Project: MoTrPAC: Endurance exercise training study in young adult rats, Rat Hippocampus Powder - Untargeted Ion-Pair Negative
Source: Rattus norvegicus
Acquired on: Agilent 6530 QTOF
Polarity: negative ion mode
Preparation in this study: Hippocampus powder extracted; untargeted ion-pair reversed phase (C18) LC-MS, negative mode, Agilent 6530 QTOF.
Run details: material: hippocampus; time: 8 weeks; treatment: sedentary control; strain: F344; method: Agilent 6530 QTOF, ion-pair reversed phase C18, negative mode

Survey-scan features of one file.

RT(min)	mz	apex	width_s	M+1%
14.61	858.179	1.5e3	8	-
14.61	731.307	1.5e3	8	67
14.61	468.284	1.4e3	9	-
14.61	574.310	1.4e3	11	-
14.61	647.329	1.3e3	12	-
14.61	1174.040	1.3e3	12	-
14.61	472.005	1.2e3	13	-
14.61	852.425	1.2e3	4	-
14.61	1193.045	1.2e3	5	111
14.61	1086.042	1.2e3	10	-
14.61	1141.029	1.1e3	17	-
14.61	1042.033	1.1e3	13	-
14.61	1012.026	1.1e3	17	-
14.61	1130.035	1.1e3	8	-
14.61	994.650	1.1e3	5	-
14.61	1022.382	1.1e3	5	-
14.61	141.016	9.9e2	11	-
14.61	1099.035	9.9e2	11	-
14.61	607.377	9.3e2	9	-
14.61	1028.130	9.0e2	10	-
14.61	944.018	9.0e2	13	-
14.63	900.259	3.0e3	9	58
14.63	489.366	2.6e3	13	-
14.63	1154.042	1.2e3	6	-
14.63	754.525	1.2e3	5	-
14.63	937.407	1.2e3	7	62
14.63	491.319	1.2e3	16	-
14.63	374.165	1.1e3	11	-
14.63	1064.460	1.1e3	4	-
14.63	560.152	1.1e3	9	-
14.63	1053.017	1.0e3	11	-
14.63	1183.028	8.9e2	7	-
14.65	557.428	3.8e3	10	-
14.65	931.465	3.7e3	10	-
14.65	302.168	3.1e3	6	-
14.65	900.051	2.4e3	6	-
14.65	1123.400	2.2e3	9	-
14.65	824.553	1.9e3	8	58
14.65	822.613	1.9e3	13	-
14.65	515.294	1.4e3	7	-
14.65	430.318	1.4e3	6	-
14.65	1160.043	1.2e3	12	-
14.65	143.992	1.1e3	13	-
14.65	1002.026	1.1e3	8	-
14.65	787.613	1.1e3	13	-
14.65	563.127	9.8e2	9	-
14.65	970.014	9.6e2	9	-
14.66	1154.033	1.2e3	8	-
14.66	1040.427	1.1e3	6	-
14.66	952.018	9.4e2	6	-
14.68	494.332	2.8e3	12	-
14.68	880.444	2.7e3	7	-
14.68	902.427	2.7e3	9	46
14.68	478.149	2.6e3	9	-
14.68	353.202	2.6e3	6	-
14.68	475.174	2.3e3	10	-
14.68	731.623	1.8e3	10	-
14.68	565.335	1.5e3	11	-
14.68	398.148	1.4e3	11	-
14.68	558.296	1.4e3	11	-
14.68	1198.043	1.4e3	8	-
14.68	811.601	1.4e3	13	-
14.68	632.285	1.3e3	13	-
14.68	1009.381	1.1e3	8	-
14.68	1056.022	1.0e3	8	-
14.68	231.943	9.9e2	11	-
14.69	734.411	3.3e3	5	59
14.69	577.376	3.0e3	10	40
14.69	475.336	1.6e3	9	-
14.69	554.454	1.5e3	9	-
14.69	1124.404	1.2e3	9	-
14.69	1138.033	1.2e3	8	-
14.69	566.237	1.2e3	4	-
14.69	1182.041	1.1e3	5	-
14.69	597.304	1.0e3	4	-
14.69	1108.026	1.0e3	6	-
14.71	954.450	3.3e3	9	52
14.71	728.266	2.5e3	7	48
14.71	616.250	1.8e3	5	-
14.71	667.625	1.7e3	10	-
14.71	554.301	1.5e3	18	-
14.71	526.318	1.4e3	9	51
14.71	580.342	1.3e3	4	-
14.71	542.308	1.1e3	12	-
14.71	641.255	1.1e3	6	-
14.73	1038.424	3.4e3	9	48
14.73	932.467	2.4e3	8	-
14.73	871.246	1.8e3	8	-
14.73	868.272	1.7e3	6	-
14.73	552.330	1.7e3	8	-
14.73	725.288	1.6e3	7	-
14.73	1068.027	1.2e3	10	-
14.73	1144.021	1.0e3	7	-
14.73	1112.037	9.1e2	5	-
14.74	783.294	4.0e3	5	32
14.74	786.270	3.4e3	5	46
14.74	1129.153	3.2e3	5	-
14.74	730.621	3.1e3	13	-
14.74	914.071	2.7e3	4	-
14.74	1136.039	1.5e3	13	-
14.74	865.298	1.2e3	4	-
14.74	823.615	1.2e3	13	-
14.74	1190.040	1.2e3	8	-
14.74	485.282	9.7e2	5	-
14.74	956.225	9.1e2	5	-
14.76	845.183	3.1e3	3	27
14.76	507.273	3.1e3	4	-
14.76	676.230	2.4e3	4	-
14.76	570.329	2.2e3	13	49
14.76	672.255	1.8e3	5	-
14.76	967.462	1.5e3	4	-
14.76	1100.111	1.4e3	6	-
14.76	727.642	1.2e3	12	-
14.76	668.628	1.0e3	12	-
14.76	1175.566	9.2e2	4	-
14.76	1160.539	8.8e2	9	-
14.78	894.453	8.8e2	13	-
14.79	1100.023	9.3e2	7	-
14.81	616.205	2.6e3	4	-
14.81	667.575	1.8e3	12	-
14.81	823.552	1.5e3	9	-
14.81	489.154	1.5e3	12	-
14.81	984.522	1.4e3	5	-
14.81	613.230	1.4e3	6	-
14.81	489.329	1.3e3	10	-
14.81	388.151	1.2e3	5	-
14.81	659.294	1.2e3	7	-
14.81	411.211	9.9e2	10	-
14.83	730.566	3.3e3	12	64
14.83	557.385	2.9e3	5	-
14.83	1004.932	2.1e3	9	-
14.83	496.105	1.7e3	6	-
14.83	669.246	1.6e3	6	-
14.83	727.537	1.3e3	12	-
14.83	1098.162	1.2e3	8	-
14.83	571.812	1.1e3	12	-
14.83	495.174	1.1e3	4	-
14.83	770.230	1.1e3	9	-
14.83	528.435	1.0e3	12	-
14.84	557.342	3.1e3	5	-
14.84	673.308	2.4e3	9	50
14.84	470.227	2.3e3	12	-
14.84	492.128	1.8e3	10	-
14.84	721.359	1.8e3	5	-
14.84	553.290	1.6e3	9	-
14.84	561.315	1.5e3	11	-
14.84	450.228	1.3e3	4	-
14.84	728.594	1.2e3	12	-
14.86	658.370	4.2e3	6	43
14.86	507.235	3.7e3	7	35
14.86	826.408	2.9e3	6	42
14.86	834.987	2.8e3	12	-
14.86	953.424	2.4e3	5	52
14.86	928.018	2.1e3	5	-
14.86	810.540	2.0e3	12	38
14.86	1089.909	1.6e3	10	-
14.86	818.438	1.3e3	7	-
14.86	468.993	1.2e3	12	-
14.86	882.552	1.1e3	12	-
14.86	928.218	1.1e3	8	50
14.86	787.553	1.1e3	12	-
14.86	1061.931	1.0e3	6	-
14.88	59.010	3.8e3	12	-
14.88	494.260	3.1e3	12	48
14.88	919.960	2.5e3	10	-
14.88	554.262	1.9e3	10	-
14.88	130.935	1.8e3	12	-
14.88	581.279	1.7e3	5	-
14.88	758.281	1.7e3	8	47
14.88	843.250	1.6e3	10	63
14.88	667.210	1.4e3	10	-
14.88	491.286	1.2e3	11	-
14.88	1038.395	1.2e3	8	72
14.88	984.923	1.2e3	12	-
14.88	1018.326	1.1e3	5	-
14.88	401.869	1.1e3	7	-
14.88	1166.608	1.0e3	11	-
14.88	805.566	1.0e3	11	71
14.88	1095.039	9.5e2	9	-
14.89	750.016	4.3e3	9	-
14.89	651.327	2.7e3	9	-
14.89	493.302	1.7e3	12	-
14.89	848.389	1.5e3	11	-
14.89	688.270	1.4e3	10	-
14.89	367.188	1.3e3	4	-
14.89	1013.190	1.2e3	9	-
14.89	663.257	9.7e2	4	-
14.89	1123.364	9.4e2	7	-
14.89	565.292	9.0e2	8	-
14.91	552.289	4.2e3	9	-
14.91	864.124	4.2e3	8	33
14.91	892.448	3.2e3	12	48
14.91	994.280	2.7e3	4	41
14.91	1042.329	1.9e3	9	64
14.91	435.178	1.4e3	7	-
14.91	1127.300	1.2e3	8	-
14.91	883.550	9.6e2	9	-
14.93	949.096	2.8e3	8	53
14.93	1091.528	2.7e3	6	95
14.93	957.358	2.6e3	5	57
